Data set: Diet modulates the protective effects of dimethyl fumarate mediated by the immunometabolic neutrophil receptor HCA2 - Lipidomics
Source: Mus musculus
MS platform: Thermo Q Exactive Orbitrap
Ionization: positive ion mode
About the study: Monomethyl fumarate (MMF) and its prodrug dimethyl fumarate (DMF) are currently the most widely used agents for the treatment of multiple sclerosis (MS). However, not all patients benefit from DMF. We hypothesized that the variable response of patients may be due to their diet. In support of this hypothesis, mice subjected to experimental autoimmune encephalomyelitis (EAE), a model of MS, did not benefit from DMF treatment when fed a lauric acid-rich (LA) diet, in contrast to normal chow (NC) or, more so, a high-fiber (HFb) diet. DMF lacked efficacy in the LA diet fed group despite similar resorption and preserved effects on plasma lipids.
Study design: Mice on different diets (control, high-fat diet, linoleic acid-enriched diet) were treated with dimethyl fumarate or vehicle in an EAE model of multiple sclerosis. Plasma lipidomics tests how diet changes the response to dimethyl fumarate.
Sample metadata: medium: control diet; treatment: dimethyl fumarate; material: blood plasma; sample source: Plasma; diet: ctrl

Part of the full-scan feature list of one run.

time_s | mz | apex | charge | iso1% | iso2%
714 | 829.6039 | 8.0e5 | - | - | -
714 | 1194.8944 | 4.7e5 | - | - | -
714 | 1534.2076 | 4.6e5 | - | - | -
714 | 720.6575 | 4.0e5 | - | - | -
714 | 987.5655 | 2.9e5 | - | - | -
717 | 742.5736 | 9.0e6 | 1 | 44 | -
717 | 816.5879 | 3.3e6 | 1 | 53 | -
717 | 1580.1994 | 1.3e6 | 1 | 83 | 64
717 | 1558.2156 | 8.3e5 | 1 | 110 | -
717 | 1038.5611 | 7.8e5 | 1 | 60 | -
717 | 764.6181 | 7.6e5 | - | - | -
717 | 884.5745 | 5.1e5 | 1 | 49 | -
717 | 866.6550 | 3.9e5 | - | - | -
717 | 1529.1701 | 2.5e5 | - | - | -
720 | 872.6529 | 1.8e6 | 1 | 51 | 17
720 | 1658.2104 | 7.7e5 | 1 | 95 | -
720 | 1636.2294 | 6.8e5 | 1 | 77 | 38
720 | 1207.8992 | 3.8e5 | - | - | -
720 | 853.5665 | 3.1e5 | - | - | -
720 | 828.5531 | 3.1e5 | - | - | -
720 | 887.6312 | 2.5e5 | - | - | -
720 | 709.5171 | 2.4e5 | - | - | -
720 | 878.6627 | 2.4e5 | - | - | -
720 | 802.0973 | 2.1e5 | - | - | -
723 | 771.6394 | 1.3e6 | - | - | -
723 | 754.5751 | 1.1e6 | 1 | 43 | -
723 | 1468.8904 | 9.1e5 | 1 | 65 | 39
723 | 1490.8737 | 4.6e5 | 1 | 86 | -
723 | 1106.5504 | 4.4e5 | - | - | -
723 | 1592.1922 | 3.9e5 | - | - | -
723 | 972.5438 | 3.3e5 | 1 | 49 | -
723 | 639.5721 | 3.1e5 | 1 | 42 | -
723 | 894.6366 | 3.0e5 | - | - | -
723 | 787.5285 | 3.0e5 | - | - | -
723 | 1514.1867 | 2.9e5 | - | - | -
723 | 883.6686 | 2.5e5 | - | - | -
723 | 1012.5458 | 2.3e5 | - | - | -
723 | 724.6043 | 2.1e5 | - | - | -
723 | 863.5753 | 2.1e5 | - | - | -
723 | 945.5592 | 2.0e5 | - | - | -
